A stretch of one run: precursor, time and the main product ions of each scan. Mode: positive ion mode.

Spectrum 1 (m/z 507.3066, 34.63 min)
- 133.0860 [33]
- 230.1109 [28]
- 297.0426 [34]
- 371.1600 [52]
- 384.1514 [38]
- 389.2162 [42]
- 433.6587 [35]
- 440.1607 [37]
- 441.1461 [31]
- 447.1653 [31]
- 497.7945 [33]
- 504.2811 [33]
- 505.3044 [38]
- 507.3092 [100]

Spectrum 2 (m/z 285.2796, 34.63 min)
- 114.9552 [29]
- 132.0715 [20]
- 223.9078 [26]
- 233.9646 [27]
- 236.1388 [22]
- 242.9479 [25]
- 245.1945 [29]
- 248.1621 [26]
- 251.9046 [17]
- 261.2420 [21]
- 265.2597 [27]
- 267.2914 [21]
- 273.9496 [22]
- 285.2802 [100]

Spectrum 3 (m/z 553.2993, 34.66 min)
- 132.8957 [26]
- 142.9308 [21]
- 158.9652 [27]
- 177.1069 [19]
- 192.9574 [20]
- 260.8468 [33]
- 262.9003 [21]
- 318.1543 [22]
- 349.7563 [27]
- 420.8120 [22]
- 457.1931 [22]
- 506.8168 [24]
- 551.3530 [21]
- 553.2991 [100]

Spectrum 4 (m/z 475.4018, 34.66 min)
- 121.0147 [44]
- 137.0060 [41]
- 137.0712 [41]
- 164.0758 [39]
- 165.0917 [37]
- 172.1160 [45]
- 173.1142 [39]
- 241.1130 [41]
- 335.1560 [39]
- 369.1427 [73]
- 387.1460 [52]
- 388.1620 [41]
- 405.1613 [37]
- 475.4060 [100]

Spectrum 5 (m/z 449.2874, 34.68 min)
- 123.0471 [48]
- 154.9411 [55]
- 180.9601 [45]
- 237.2283 [61]
- 368.1517 [62]
- 401.1664 [41]
- 415.0222 [46]
- 419.1751 [57]
- 420.1841 [62]
- 421.6776 [54]
- 437.1830 [100]
- 437.8524 [45]
- 447.3003 [49]
- 449.2928 [85]

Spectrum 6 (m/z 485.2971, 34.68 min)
- 154.9931 [52]
- 169.0276 [53]
- 401.1655 [62]
- 419.1794 [87]
- 420.8530 [53]
- 438.8476 [59]
- 442.2002 [100]
- 443.1960 [67]
- 445.1995 [55]
- 448.7105 [57]
- 469.2993 [65]
- 482.3713 [61]
- 482.8039 [54]
- 485.2957 [60]

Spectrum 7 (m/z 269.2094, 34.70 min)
- 133.0999 [15]
- 159.0130 [17]
- 161.1242 [16]
- 170.0791 [24]
- 171.0064 [22]
- 174.1418 [21]
- 176.1026 [19]
- 194.9104 [21]
- 221.1488 [12]
- 222.1467 [21]
- 260.7507 [19]
- 267.1194 [13]
- 267.1750 [14]
- 269.2087 [100]

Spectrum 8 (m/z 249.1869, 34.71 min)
- 107.0883 [36]
- 121.1026 [42]
- 135.1153 [36]
- 160.0857 [46]
- 185.1368 [40]
- 189.1696 [32]
- 212.1457 [35]
- 212.1848 [37]
- 213.1413 [43]
- 213.1642 [40]
- 215.1707 [32]
- 224.1535 [49]
- 231.1776 [88]
- 249.1865 [100]

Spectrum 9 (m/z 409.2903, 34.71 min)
- 138.9926 [34]
- 264.2693 [37]
- 265.2827 [26]
- 273.8578 [31]
- 275.0902 [24]
- 308.1730 [30]
- 323.2194 [28]
- 371.1640 [100]
- 372.1584 [29]
- 389.1775 [25]
- 389.9744 [26]
- 390.1826 [27]
- 399.7362 [27]
- 407.2953 [27]

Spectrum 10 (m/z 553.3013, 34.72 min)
- 109.1012 [29]
- 110.0402 [24]
- 144.9352 [25]
- 184.0747 [26]
- 192.1378 [34]
- 258.8943 [26]
- 298.3503 [23]
- 305.1461 [26]
- 383.3412 [29]
- 397.1831 [32]
- 426.8110 [31]
- 550.2284 [24]
- 551.3250 [24]
- 553.2981 [100]

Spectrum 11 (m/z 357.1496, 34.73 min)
- 133.0976 [23]
- 150.0974 [20]
- 179.0311 [20]
- 193.2007 [19]
- 203.0177 [20]
- 222.9051 [22]
- 279.2157 [24]
- 287.1378 [25]
- 309.2212 [27]
- 313.3001 [24]
- 318.1935 [23]
- 345.1260 [20]
- 355.1483 [28]
- 357.1482 [100]

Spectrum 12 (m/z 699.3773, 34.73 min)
- 160.1083 [15]
- 173.0201 [12]
- 175.0983 [13]
- 184.0889 [11]
- 268.2842 [12]
- 298.6733 [13]
- 345.1925 [13]
- 358.1720 [12]
- 367.2363 [12]
- 371.1559 [18]
- 439.3401 [100]
- 440.3432 [21]
- 507.1349 [15]
- 630.3503 [16]

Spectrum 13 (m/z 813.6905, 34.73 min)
- 177.0646 [14]
- 184.0731 [100]
- 185.0826 [15]
- 204.1500 [18]
- 305.0002 [14]
- 305.1566 [14]
- 329.8755 [22]
- 352.2008 [20]
- 409.2964 [17]
- 557.3842 [14]
- 717.9186 [16]
- 745.8218 [15]
- 810.6196 [20]
- 813.6791 [55]

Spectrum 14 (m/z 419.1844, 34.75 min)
- 121.0671 [32]
- 136.9314 [28]
- 145.0979 [27]
- 155.0090 [28]
- 216.1079 [24]
- 227.0226 [35]
- 228.0217 [26]
- 303.1617 [27]
- 331.2203 [28]
- 341.8634 [24]
- 357.8443 [25]
- 397.1669 [27]
- 417.2614 [29]
- 419.1860 [100]

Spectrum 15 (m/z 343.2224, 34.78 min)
- 136.9384 [55]
- 245.1507 [73]
- 273.2520 [73]
- 291.2741 [100]
- 301.1737 [55]
- 307.0666 [93]
- 313.1715 [65]
- 314.1508 [85]
- 319.7205 [82]
- 323.2260 [50]
- 326.2366 [78]
- 341.2164 [55]
- 341.3045 [72]
- 341.4037 [65]

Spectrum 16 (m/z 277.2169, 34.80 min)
- 80.9779 [23]
- 106.0706 [33]
- 107.0926 [27]
- 121.1218 [24]
- 133.0905 [24]
- 135.1190 [26]
- 140.9567 [26]
- 169.9673 [62]
- 179.9849 [23]
- 221.1129 [26]
- 248.1275 [27]
- 254.0652 [44]
- 256.0620 [28]
- 277.2144 [100]

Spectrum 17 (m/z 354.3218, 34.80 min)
- 125.9117 [24]
- 202.0466 [33]
- 214.9136 [29]
- 275.1920 [29]
- 284.7328 [30]
- 313.1680 [36]
- 314.3095 [29]
- 331.3026 [100]
- 332.3025 [24]
- 332.7351 [27]
- 337.1870 [28]
- 341.7383 [27]
- 352.3946 [27]
- 354.3233 [36]

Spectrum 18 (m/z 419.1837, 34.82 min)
- 164.1422 [18]
- 199.0917 [19]
- 230.1107 [18]
- 234.0740 [20]
- 235.1067 [21]
- 242.2630 [18]
- 280.1234 [24]
- 285.1138 [19]
- 326.8835 [22]
- 350.2620 [21]
- 375.1487 [19]
- 417.1881 [26]
- 417.2937 [27]
- 419.1817 [100]

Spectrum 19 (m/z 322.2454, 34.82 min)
- 131.0903 [95]
- 132.0851 [67]
- 133.0423 [43]
- 186.9867 [71]
- 192.1403 [100]
- 228.1087 [57]
- 228.9776 [59]
- 269.8793 [52]
- 271.9089 [52]
- 293.1985 [79]
- 313.2982 [47]
- 320.1794 [53]
- 320.2292 [45]
- 322.2444 [45]

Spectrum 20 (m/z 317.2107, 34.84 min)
- 107.0726 [9]
- 176.1366 [13]
- 188.1417 [13]
- 201.0865 [11]
- 210.1410 [10]
- 213.0806 [13]
- 213.9176 [10]
- 258.8908 [9]
- 268.1927 [8]
- 270.9128 [11]
- 274.1734 [11]
- 314.1790 [10]
- 315.1918 [10]
- 317.2110 [100]

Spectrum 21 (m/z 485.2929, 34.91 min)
- 138.0065 [19]
- 228.2621 [18]
- 274.1637 [16]
- 326.2584 [20]
- 332.1949 [20]
- 342.8314 [19]
- 406.1667 [25]
- 419.1764 [57]
- 437.1365 [17]
- 437.1849 [38]
- 465.2018 [20]
- 467.2847 [21]
- 482.3018 [20]
- 485.2903 [100]

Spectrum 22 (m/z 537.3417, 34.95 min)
- 171.0609 [56]
- 194.9990 [56]
- 222.0754 [70]
- 234.9972 [64]
- 241.2088 [57]
- 271.2701 [73]
- 282.0678 [59]
- 369.1521 [68]
- 419.1979 [65]
- 494.8126 [60]
- 501.1240 [63]
- 523.4740 [60]
- 534.3999 [64]
- 537.3344 [100]

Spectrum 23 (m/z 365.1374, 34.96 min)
- 105.0327 [10]
- 135.0816 [12]
- 137.1015 [17]
- 195.1130 [11]
- 203.0319 [15]
- 208.8976 [9]
- 234.9058 [9]
- 264.0077 [14]
- 283.2918 [8]
- 300.8820 [20]
- 314.3380 [10]
- 325.1914 [14]
- 340.2439 [11]
- 365.1337 [100]

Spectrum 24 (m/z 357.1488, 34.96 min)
- 99.0659 [29]
- 134.0285 [26]
- 147.0838 [27]
- 248.0025 [28]
- 265.2469 [24]
- 305.1426 [23]
- 310.8726 [32]
- 311.2881 [24]
- 331.2982 [25]
- 332.3117 [54]
- 337.1873 [26]
- 355.2078 [27]
- 355.3170 [29]
- 357.1470 [100]

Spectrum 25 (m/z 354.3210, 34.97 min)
- 59.0082 [51]
- 113.0842 [46]
- 196.0253 [51]
- 263.9075 [46]
- 302.0825 [66]
- 314.3028 [50]
- 320.8671 [49]
- 331.3006 [72]
- 332.2748 [48]
- 332.3066 [61]
- 333.2325 [48]
- 347.2539 [52]
- 349.3251 [46]
- 354.3227 [100]

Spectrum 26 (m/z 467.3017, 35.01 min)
- 225.0222 [38]
- 257.1879 [38]
- 273.1501 [36]
- 325.1777 [36]
- 365.1502 [36]
- 419.1876 [38]
- 422.1959 [45]
- 426.3459 [43]
- 442.1850 [66]
- 463.7784 [42]
- 464.2884 [36]
- 465.2101 [39]
- 465.2706 [35]
- 467.2957 [100]

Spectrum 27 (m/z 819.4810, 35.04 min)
- 146.9775 [9]
- 163.0992 [7]
- 184.0802 [18]
- 185.0795 [9]
- 191.1230 [8]
- 223.1405 [7]
- 321.1361 [13]
- 421.2334 [100]
- 422.2358 [21]
- 495.9764 [8]
- 642.7239 [7]
- 773.7580 [7]
- 815.5215 [9]
- 817.5032 [10]

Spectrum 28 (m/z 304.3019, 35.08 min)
- 96.0970 [21]
- 153.0059 [27]
- 159.1180 [26]
- 212.2394 [22]
- 213.2431 [20]
- 216.1363 [22]
- 229.8814 [28]
- 235.1554 [32]
- 261.9012 [20]
- 264.0816 [19]
- 295.2864 [28]
- 302.2238 [22]
- 302.2895 [31]
- 304.2993 [100]

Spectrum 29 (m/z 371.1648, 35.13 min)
- 109.1011 [6]
- 133.0975 [6]
- 145.0596 [5]
- 155.0029 [7]
- 208.2167 [7]
- 299.9841 [6]
- 325.1384 [5]
- 346.2129 [5]
- 350.3367 [6]
- 368.4241 [19]
- 369.2360 [6]
- 369.3086 [6]
- 369.4267 [14]
- 371.1633 [100]

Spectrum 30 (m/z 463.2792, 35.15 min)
- 112.0859 [17]
- 150.0949 [17]
- 243.1216 [16]
- 299.0116 [16]
- 341.3085 [18]
- 383.1514 [26]
- 401.1685 [46]
- 402.1652 [27]
- 419.1807 [24]
- 427.2914 [20]
- 442.1558 [18]
- 442.1896 [28]
- 461.2899 [16]
- 463.2787 [100]

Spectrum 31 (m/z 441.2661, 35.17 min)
- 233.2261 [24]
- 273.1373 [22]
- 311.3022 [23]
- 318.9355 [26]
- 337.2678 [27]
- 339.2028 [25]
- 371.1636 [100]
- 372.1598 [24]
- 389.1599 [28]
- 397.3219 [25]
- 437.1799 [25]
- 438.2895 [23]
- 439.1374 [31]
- 441.2657 [76]

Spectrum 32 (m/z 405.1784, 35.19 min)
- 117.0740 [41]
- 131.0837 [26]
- 170.9725 [33]
- 184.0765 [100]
- 211.1228 [31]
- 230.8266 [32]
- 264.2618 [45]
- 265.2664 [26]
- 290.1893 [20]
- 301.1396 [24]
- 309.0429 [25]
- 314.2393 [20]
- 337.1253 [19]
- 360.2001 [16]

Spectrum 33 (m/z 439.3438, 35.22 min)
- 123.0448 [34]
- 139.1351 [40]
- 184.0692 [26]
- 186.0851 [32]
- 265.0266 [27]
- 291.2235 [33]
- 322.8974 [35]
- 371.1646 [100]
- 373.1602 [38]
- 383.1503 [27]
- 389.1772 [36]
- 418.8478 [27]
- 431.7102 [34]
- 437.3363 [28]

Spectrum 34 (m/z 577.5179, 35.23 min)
- 117.0890 [23]
- 207.0761 [38]
- 259.1760 [30]
- 299.1566 [100]
- 300.1659 [26]
- 302.2069 [27]
- 310.0821 [26]
- 359.1513 [25]
- 396.7907 [25]
- 412.8087 [32]
- 414.8236 [26]
- 491.1341 [23]
- 536.0400 [24]
- 575.5814 [34]

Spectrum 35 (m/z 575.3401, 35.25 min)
- 213.1914 [22]
- 299.1614 [100]
- 300.1652 [39]
- 317.1799 [23]
- 318.1795 [22]
- 321.1488 [24]
- 364.8659 [22]
- 371.1602 [22]
- 372.1699 [25]
- 429.8200 [22]
- 496.8459 [25]
- 506.8622 [34]
- 507.1591 [22]
- 554.7543 [25]

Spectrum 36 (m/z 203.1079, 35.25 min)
- 65.9999 [30]
- 85.0718 [20]
- 105.0707 [36]
- 131.0495 [24]
- 133.0724 [20]
- 145.0838 [22]
- 146.0965 [23]
- 150.9735 [19]
- 153.0604 [22]
- 160.0908 [20]
- 161.0956 [100]
- 162.1074 [22]
- 163.1071 [22]
- 163.1300 [26]

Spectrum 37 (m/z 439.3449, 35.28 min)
- 170.0972 [54]
- 284.2468 [38]
- 285.2402 [44]
- 291.9946 [41]
- 307.0288 [49]
- 323.3874 [38]
- 354.0024 [40]
- 355.3771 [46]
- 371.1383 [38]
- 371.1663 [100]
- 371.2724 [41]
- 391.1928 [42]
- 396.2642 [52]
- 419.8092 [41]

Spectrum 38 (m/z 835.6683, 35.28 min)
- 184.0730 [100]
- 198.1363 [46]
- 226.1248 [41]
- 263.2360 [44]
- 274.0948 [40]
- 343.2111 [36]
- 367.2098 [38]
- 381.2880 [40]
- 389.7386 [36]
- 557.3946 [40]
- 586.3681 [39]
- 650.5999 [60]
- 652.6188 [40]
- 832.0864 [46]

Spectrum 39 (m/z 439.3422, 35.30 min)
- 170.0894 [33]
- 201.0980 [31]
- 256.8917 [35]
- 259.2433 [34]
- 262.1302 [33]
- 271.1555 [35]
- 288.1465 [45]
- 362.3019 [33]
- 371.1657 [100]
- 372.1616 [41]
- 375.1955 [28]
- 391.0197 [28]
- 430.3229 [28]
- 437.2146 [35]

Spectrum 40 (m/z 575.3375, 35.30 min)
- 51.9538 [34]
- 258.7759 [31]
- 299.1646 [100]
- 317.1685 [50]
- 318.1722 [32]
- 339.1955 [36]
- 371.1563 [54]
- 383.6996 [36]
- 419.2591 [44]
- 433.2200 [37]
- 435.7614 [36]
- 500.7947 [36]
- 541.7238 [37]
- 561.7182 [39]

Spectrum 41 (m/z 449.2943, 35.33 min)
- 205.0434 [65]
- 214.0198 [59]
- 243.9505 [59]
- 265.0721 [75]
- 306.2522 [59]
- 318.8646 [61]
- 342.1913 [60]
- 353.3329 [76]
- 371.1691 [100]
- 385.0568 [56]
- 407.1307 [75]
- 419.1650 [61]
- 429.2716 [59]
- 438.1939 [57]

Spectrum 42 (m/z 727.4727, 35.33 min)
- 174.0998 [83]
- 197.0474 [78]
- 212.9097 [67]
- 215.1473 [81]
- 239.2269 [77]
- 273.1703 [74]
- 275.9320 [84]
- 337.1035 [70]
- 367.2823 [91]
- 372.1698 [68]
- 450.9380 [100]
- 504.3263 [80]
- 701.0986 [84]
- 706.7238 [67]

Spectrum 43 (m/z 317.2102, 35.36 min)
- 117.0695 [16]
- 156.9801 [17]
- 192.9213 [16]
- 248.0365 [16]
- 250.9456 [19]
- 262.1491 [14]
- 275.0830 [15]
- 275.1952 [14]
- 282.8697 [18]
- 297.2589 [18]
- 299.1577 [15]
- 299.2850 [14]
- 315.1526 [16]
- 317.2097 [100]

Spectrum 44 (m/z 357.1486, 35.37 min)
- 70.9162 [27]
- 135.0804 [23]
- 167.1269 [22]
- 187.1472 [21]
- 226.9536 [22]
- 252.8871 [25]
- 312.2675 [28]
- 314.2846 [21]
- 320.8452 [23]
- 338.8726 [43]
- 355.1497 [45]
- 355.2869 [23]
- 355.3314 [22]
- 357.1488 [100]

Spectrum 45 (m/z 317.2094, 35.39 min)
- 129.0759 [20]
- 151.1908 [12]
- 175.1454 [17]
- 194.8988 [12]
- 199.0271 [13]
- 200.1061 [16]
- 226.2200 [11]
- 251.9075 [16]
- 299.2678 [23]
- 300.8940 [14]
- 301.2115 [13]
- 315.1279 [13]
- 315.1985 [21]
- 317.2086 [100]

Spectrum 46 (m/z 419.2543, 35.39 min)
- 136.9337 [62]
- 146.9822 [59]
- 147.0883 [76]
- 157.9760 [54]
- 163.1194 [86]
- 298.9788 [59]
- 311.1157 [62]
- 321.2319 [63]
- 337.2051 [51]
- 350.8913 [80]
- 352.1891 [74]
- 376.8765 [57]
- 399.0198 [73]
- 417.2617 [100]

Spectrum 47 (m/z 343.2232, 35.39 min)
- 208.9576 [22]
- 255.2330 [22]
- 281.1495 [31]
- 285.3035 [20]
- 295.0916 [22]
- 299.1990 [23]
- 300.1699 [28]
- 301.0769 [19]
- 341.1993 [54]
- 341.2713 [42]
- 343.2213 [100]

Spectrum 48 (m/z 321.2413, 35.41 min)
- 108.0668 [24]
- 109.0969 [23]
- 133.0836 [23]
- 172.0245 [20]
- 231.0923 [16]
- 242.1547 [24]
- 254.0080 [21]
- 273.1862 [17]
- 290.1956 [22]
- 304.2395 [16]
- 319.2324 [22]
- 319.2373 [21]
- 319.2867 [21]
- 321.2396 [100]

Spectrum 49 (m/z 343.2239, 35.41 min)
- 118.0723 [33]
- 145.0188 [35]
- 147.0811 [39]
- 181.0752 [22]
- 201.0639 [31]
- 256.8371 [30]
- 271.3156 [32]
- 300.1665 [40]
- 303.1443 [38]
- 312.9146 [37]
- 323.2009 [26]
- 327.2972 [24]
- 341.3963 [32]
- 343.2231 [100]

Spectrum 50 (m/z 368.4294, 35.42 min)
- 53.0635 [39]
- 79.9787 [39]
- 134.1066 [41]
- 148.1129 [41]
- 153.0576 [39]
- 161.1289 [38]
- 166.0589 [38]
- 225.0728 [36]
- 237.0809 [39]
- 243.0128 [43]
- 264.1334 [50]
- 345.2084 [54]
- 366.2531 [39]
- 368.4250 [100]

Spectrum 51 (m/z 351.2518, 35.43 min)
- 101.0453 [48]
- 105.0672 [44]
- 145.1218 [39]
- 156.9776 [44]
- 161.1403 [51]
- 177.1543 [53]
- 194.1249 [37]
- 228.1387 [43]
- 253.2858 [38]
- 259.2029 [100]
- 287.2284 [41]
- 306.1958 [36]
- 331.2999 [70]
- 349.1852 [41]

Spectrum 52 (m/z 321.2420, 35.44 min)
- 165.1478 [20]
- 171.0659 [27]
- 191.1464 [23]
- 207.0330 [19]
- 209.8586 [13]
- 233.0618 [15]
- 245.8675 [19]
- 251.1222 [14]
- 275.1887 [19]
- 279.2321 [18]
- 284.6992 [23]
- 303.2241 [6]
- 319.2236 [32]
- 321.2414 [100]

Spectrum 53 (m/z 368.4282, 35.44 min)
- 109.0970 [25]
- 129.0715 [30]
- 153.1635 [25]
- 159.1156 [24]
- 219.2301 [22]
- 226.1304 [16]
- 296.8677 [16]
- 302.8743 [15]
- 317.0057 [26]
- 325.1706 [18]
- 327.1930 [40]
- 328.7310 [20]
- 345.2107 [20]
- 368.4256 [100]

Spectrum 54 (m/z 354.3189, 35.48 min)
- 133.0999 [38]
- 164.9794 [35]
- 218.9418 [39]
- 222.9091 [32]
- 237.1334 [35]
- 270.9984 [31]
- 314.3032 [33]
- 319.2339 [31]
- 331.3010 [35]
- 332.3097 [32]
- 335.2599 [35]
- 349.3140 [33]
- 352.1935 [64]
- 354.3167 [100]

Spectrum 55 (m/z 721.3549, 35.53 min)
- 133.0883 [41]
- 178.1088 [24]
- 242.1518 [23]
- 265.0103 [32]
- 283.0166 [48]
- 315.1742 [25]
- 333.7919 [24]
- 371.1638 [29]
- 439.3416 [49]
- 461.3366 [32]
- 462.3135 [30]
- 479.3325 [32]
- 719.3337 [36]
- 721.3555 [100]

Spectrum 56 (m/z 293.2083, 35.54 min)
- 122.0891 [29]
- 158.9626 [6]
- 226.9538 [28]
- 234.9849 [10]
- 236.0991 [11]
- 237.8136 [4]
- 256.2097 [25]
- 276.9271 [32]
- 277.2118 [36]
- 291.1859 [23]
- 293.2073 [100]

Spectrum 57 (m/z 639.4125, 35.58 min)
- 117.0932 [88]
- 153.0946 [84]
- 195.1433 [76]
- 205.1342 [76]
- 216.1370 [76]
- 227.1274 [84]
- 247.8706 [81]
- 261.1518 [79]
- 272.8412 [100]
- 350.8653 [95]
- 385.2122 [81]
- 389.1806 [79]
- 551.3152 [84]
- 594.3311 [81]

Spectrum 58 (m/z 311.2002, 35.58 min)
- 155.1762 [84]
- 156.9851 [65]
- 164.7927 [71]
- 168.0616 [80]
- 202.1483 [49]
- 235.1311 [87]
- 239.0603 [100]
- 273.1599 [62]
- 289.9991 [73]
- 309.1432 [56]
- 309.2107 [78]

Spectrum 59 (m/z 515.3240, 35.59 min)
- 119.0838 [40]
- 159.1130 [37]
- 255.2299 [100]
- 262.9097 [36]
- 270.2715 [41]
- 316.2801 [33]
- 360.8416 [44]
- 385.3058 [33]
- 390.8932 [43]
- 450.6838 [34]
- 512.5009 [35]
- 513.3071 [37]
- 513.5189 [41]
- 513.5730 [48]

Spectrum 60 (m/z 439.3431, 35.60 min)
- 194.9544 [48]
- 231.1135 [59]
- 243.0097 [49]
- 258.1456 [48]
- 272.1615 [49]
- 283.9010 [49]
- 326.0606 [49]
- 365.1425 [60]
- 370.1230 [53]
- 371.1597 [100]
- 371.2373 [61]
- 372.1703 [58]
- 389.1743 [45]
- 437.2296 [49]

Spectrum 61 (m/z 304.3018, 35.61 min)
- 119.0816 [27]
- 129.0985 [3]
- 155.0573 [30]
- 161.1290 [14]
- 189.1196 [32]
- 193.1175 [28]
- 212.2300 [35]
- 261.1325 [26]
- 285.2129 [24]
- 285.2733 [29]
- 289.2003 [34]
- 297.2173 [8]
- 304.2997 [100]

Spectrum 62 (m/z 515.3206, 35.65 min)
- 107.0872 [13]
- 137.0666 [14]
- 183.0211 [13]
- 205.0804 [12]
- 255.2322 [43]
- 256.2800 [14]
- 257.2329 [13]
- 265.2534 [13]
- 287.1446 [13]
- 313.1967 [12]
- 322.8189 [13]
- 512.9611 [14]
- 513.3260 [20]
- 515.3164 [100]

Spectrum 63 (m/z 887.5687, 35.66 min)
- 68.0187 [45]
- 203.1850 [49]
- 224.1640 [47]
- 297.1732 [42]
- 363.2680 [44]
- 373.2141 [50]
- 511.2192 [44]
- 582.4302 [53]
- 627.5367 [72]
- 628.5386 [100]
- 629.5480 [42]
- 700.0244 [46]
- 732.5951 [45]
- 816.5188 [52]

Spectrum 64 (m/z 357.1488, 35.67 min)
- 97.0550 [23]
- 111.0607 [19]
- 125.0096 [19]
- 130.0791 [19]
- 147.8736 [22]
- 202.1656 [23]
- 278.9068 [19]
- 314.2923 [22]
- 320.8700 [18]
- 333.2909 [22]
- 351.3317 [19]
- 354.4141 [34]
- 355.3733 [18]
- 357.1440 [100]

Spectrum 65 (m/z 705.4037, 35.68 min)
- 147.0814 [47]
- 158.0938 [47]
- 178.1275 [45]
- 184.0714 [51]
- 194.1252 [46]
- 297.8797 [61]
- 304.1771 [46]
- 314.7050 [53]
- 321.8726 [44]
- 321.9904 [53]
- 357.1426 [95]
- 371.1690 [70]
- 410.2467 [51]
- 705.3983 [100]

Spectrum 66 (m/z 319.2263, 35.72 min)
- 93.0662 [19]
- 135.0759 [18]
- 141.0703 [17]
- 156.8034 [12]
- 164.1424 [16]
- 171.0375 [12]
- 186.1258 [13]
- 208.2110 [14]
- 223.0961 [17]
- 279.2356 [21]
- 301.2223 [12]
- 314.1758 [17]
- 317.2043 [65]
- 319.2228 [100]

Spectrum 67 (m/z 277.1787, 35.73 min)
- 118.9602 [46]
- 120.0822 [45]
- 135.9302 [52]
- 147.1186 [65]
- 157.0102 [42]
- 169.9700 [38]
- 191.1851 [39]
- 238.0530 [38]
- 249.1344 [42]
- 254.0654 [39]
- 257.0691 [100]
- 275.1691 [42]
- 275.2219 [46]
- 277.1772 [74]

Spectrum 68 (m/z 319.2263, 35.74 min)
- 150.9758 [17]
- 213.1447 [15]
- 226.0349 [12]
- 261.1296 [16]
- 266.1805 [13]
- 278.0304 [7]
- 280.2901 [10]
- 298.7763 [6]
- 300.2013 [17]
- 301.1566 [17]
- 316.1990 [7]
- 317.1688 [7]
- 317.2178 [18]
- 319.2241 [100]

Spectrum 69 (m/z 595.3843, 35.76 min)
- 139.0717 [34]
- 168.9137 [28]
- 188.0682 [32]
- 259.1663 [28]
- 341.2277 [24]
- 347.1765 [36]
- 390.2136 [27]
- 395.2272 [32]
- 452.7936 [36]
- 528.0892 [28]
- 592.3926 [50]
- 592.4567 [30]
- 593.2993 [29]
- 595.3863 [100]

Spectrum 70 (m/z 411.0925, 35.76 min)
- 120.9818 [29]
- 139.9880 [47]
- 140.9568 [30]
- 262.2074 [21]
- 284.1560 [22]
- 286.9085 [30]
- 340.1520 [26]
- 344.7897 [28]
- 371.1652 [100]
- 372.1673 [47]
- 373.1255 [23]
- 373.1678 [23]
- 391.1768 [23]
- 411.0920 [58]

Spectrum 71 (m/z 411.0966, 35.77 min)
- 237.2466 [23]
- 262.0013 [22]
- 264.2662 [26]
- 300.8772 [25]
- 302.0168 [27]
- 359.2455 [26]
- 371.1612 [100]
- 372.1005 [26]
- 372.1634 [60]
- 373.1640 [26]
- 374.1598 [23]
- 395.3697 [27]
- 409.2682 [43]
- 411.0963 [63]

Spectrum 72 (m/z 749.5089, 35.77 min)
- 178.1699 [43]
- 233.1440 [46]
- 249.8098 [37]
- 280.1736 [45]
- 341.8673 [49]
- 381.7345 [37]
- 393.9196 [51]
- 427.4641 [35]
- 435.2673 [38]
- 485.6573 [38]
- 493.3376 [35]
- 577.5210 [100]
- 652.4170 [41]
- 749.5183 [43]

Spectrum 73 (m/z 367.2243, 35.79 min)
- 121.0978 [82]
- 126.1350 [82]
- 161.1391 [84]
- 188.0845 [65]
- 203.1905 [72]
- 243.1184 [77]
- 255.0395 [74]
- 274.2328 [77]
- 311.2634 [91]
- 320.9131 [88]
- 327.2279 [74]
- 332.1731 [100]
- 345.2124 [81]
- 359.2454 [67]

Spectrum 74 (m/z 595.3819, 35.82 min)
- 227.1995 [9]
- 243.1193 [8]
- 258.1042 [9]
- 262.0978 [10]
- 301.6849 [11]
- 318.2997 [11]
- 321.1804 [9]
- 460.8363 [8]
- 473.3275 [9]
- 539.0463 [8]
- 563.3924 [9]
- 592.3548 [10]
- 593.3689 [9]
- 595.3774 [100]

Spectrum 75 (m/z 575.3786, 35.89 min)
- 145.0884 [25]
- 264.2726 [24]
- 265.0329 [22]
- 322.6793 [21]
- 362.9379 [25]
- 371.1580 [26]
- 373.1638 [27]
- 387.3585 [23]
- 459.9316 [20]
- 513.8303 [22]
- 514.4481 [24]
- 573.3533 [48]
- 573.8597 [29]
- 575.3784 [100]

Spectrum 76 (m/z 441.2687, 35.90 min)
- 143.0020 [41]
- 169.0171 [54]
- 186.0850 [49]
- 245.2193 [38]
- 355.3055 [41]
- 357.1336 [47]
- 371.1599 [100]
- 372.1635 [55]
- 411.8230 [39]
- 438.7639 [39]
- 439.1468 [87]
- 439.2014 [43]
- 439.3380 [51]
- 441.2659 [68]

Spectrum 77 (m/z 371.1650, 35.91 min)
- 119.0795 [10]
- 123.1154 [12]
- 135.1152 [11]
- 179.1801 [10]
- 221.9538 [10]
- 247.2418 [11]
- 282.8767 [11]
- 368.4268 [13]
- 369.1482 [10]
- 369.2208 [10]
- 369.2896 [10]
- 369.3661 [21]
- 369.4255 [16]
- 371.1638 [100]

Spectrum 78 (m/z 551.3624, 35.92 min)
- 108.0814 [72]
- 198.9684 [82]
- 270.2801 [75]
- 303.1342 [73]
- 307.2638 [93]
- 347.9138 [72]
- 371.2261 [100]
- 460.8002 [70]
- 482.7860 [72]
- 514.3174 [73]
- 529.9923 [87]
- 537.4729 [80]
- 549.3420 [82]
- 549.4386 [82]

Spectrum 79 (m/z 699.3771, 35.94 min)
- 74.0197 [28]
- 101.0613 [31]
- 111.1178 [30]
- 193.1177 [39]
- 196.1310 [34]
- 209.1275 [30]
- 240.9185 [34]
- 245.1540 [34]
- 290.9282 [40]
- 371.1586 [46]
- 439.3427 [100]
- 440.3401 [49]
- 441.3482 [34]
- 697.1378 [31]

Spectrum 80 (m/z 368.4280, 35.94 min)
- 106.0543 [29]
- 119.1012 [42]
- 147.0596 [29]
- 147.1151 [53]
- 150.1412 [31]
- 218.9417 [35]
- 233.2199 [34]
- 241.2057 [65]
- 260.2464 [29]
- 280.1036 [38]
- 306.2657 [36]
- 366.1811 [36]
- 366.2192 [45]
- 368.4277 [100]

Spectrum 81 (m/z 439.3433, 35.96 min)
- 171.0973 [25]
- 189.2429 [27]
- 193.0542 [25]
- 215.0830 [26]
- 226.1007 [32]
- 300.8910 [33]
- 371.1639 [100]
- 372.1604 [25]
- 373.1640 [23]
- 389.1732 [31]
- 395.3261 [23]
- 419.1775 [22]
- 437.2267 [26]
- 439.3476 [21]

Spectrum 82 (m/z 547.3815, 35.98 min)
- 154.0931 [27]
- 226.9540 [20]
- 242.9233 [28]
- 254.1416 [24]
- 282.8702 [18]
- 287.1379 [23]
- 307.2902 [21]
- 425.2262 [30]
- 480.7783 [20]
- 480.9396 [20]
- 504.2413 [20]
- 544.4818 [19]
- 545.8471 [23]
- 547.3801 [100]

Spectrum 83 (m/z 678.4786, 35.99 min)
- 151.0835 [56]
- 187.1448 [55]
- 217.1298 [60]
- 297.8524 [56]
- 315.7078 [52]
- 321.9440 [54]
- 353.9650 [58]
- 357.1641 [53]
- 383.2478 [57]
- 495.1049 [56]
- 542.3444 [57]
- 596.5792 [54]
- 657.4157 [52]
- 678.4705 [100]

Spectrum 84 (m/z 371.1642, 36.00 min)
- 135.1199 [7]
- 145.1005 [8]
- 157.1274 [6]
- 187.0795 [6]
- 187.1448 [6]
- 203.1765 [7]
- 270.0693 [6]
- 354.2643 [9]
- 359.7774 [9]
- 368.4264 [11]
- 369.1866 [7]
- 369.2287 [6]
- 369.4206 [7]
- 371.1616 [100]

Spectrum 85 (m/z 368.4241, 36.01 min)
- 109.1012 [33]
- 124.1283 [29]
- 141.0916 [31]
- 153.0136 [28]
- 162.1508 [38]
- 199.0444 [36]
- 213.1796 [35]
- 243.7641 [29]
- 278.8968 [30]
- 324.3287 [47]
- 327.1992 [32]
- 331.2099 [33]
- 354.2612 [32]
- 368.4268 [100]

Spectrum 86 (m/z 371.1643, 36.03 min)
- 114.8870 [8]
- 115.0491 [8]
- 129.0513 [7]
- 131.8819 [6]
- 244.0157 [7]
- 256.2736 [10]
- 275.9980 [7]
- 312.2223 [8]
- 334.0320 [7]
- 354.2616 [7]
- 356.2587 [7]
- 368.4243 [9]
- 369.4303 [14]
- 371.1617 [100]

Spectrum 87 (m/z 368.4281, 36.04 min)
- 63.8968 [25]
- 133.0623 [23]
- 147.1127 [27]
- 154.9436 [18]
- 162.1305 [13]
- 217.9423 [13]
- 230.9928 [13]
- 234.8265 [17]
- 239.2360 [14]
- 273.9399 [18]
- 292.1917 [13]
- 300.8773 [16]
- 302.8920 [13]
- 368.4243 [100]

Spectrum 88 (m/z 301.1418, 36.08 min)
- 139.1187 [17]
- 212.2340 [10]
- 223.8604 [13]
- 226.0351 [10]
- 245.0857 [11]
- 246.0737 [11]
- 257.2457 [17]
- 258.1141 [13]
- 259.2530 [14]
- 263.2521 [13]
- 277.2617 [13]
- 285.2805 [12]
- 299.1961 [12]
- 301.1382 [100]

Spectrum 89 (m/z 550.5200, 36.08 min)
- 106.0851 [19]
- 135.0783 [20]
- 173.0804 [22]
- 183.1665 [18]
- 193.0460 [15]
- 197.2274 [18]
- 270.2788 [32]
- 271.2801 [30]
- 303.1414 [16]
- 307.2595 [34]
- 341.0663 [16]
- 443.7697 [16]
- 547.3831 [40]
- 550.5183 [100]

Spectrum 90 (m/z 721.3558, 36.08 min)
- 184.0706 [33]
- 213.1303 [37]
- 246.1424 [29]
- 283.0204 [35]
- 312.1978 [32]
- 369.7105 [32]
- 380.2517 [31]
- 439.3491 [30]
- 447.3130 [36]
- 461.3243 [59]
- 574.1129 [30]
- 614.7879 [40]
- 718.6226 [38]
- 721.3597 [100]

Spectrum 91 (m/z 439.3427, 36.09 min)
- 148.1495 [33]
- 158.9578 [30]
- 191.2044 [25]
- 255.1954 [29]
- 354.7138 [35]
- 357.0100 [27]
- 370.8855 [34]
- 371.1631 [67]
- 372.1750 [48]
- 373.1681 [29]
- 374.1600 [26]
- 379.1898 [25]
- 436.3970 [37]
- 437.2991 [100]

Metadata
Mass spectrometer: maXis
Sample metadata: dose: 2 mg per 100 uL; material: plant feed; run type: medium control
Data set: Autism MIA mouse model 20140808
Tags: proteomics
Repository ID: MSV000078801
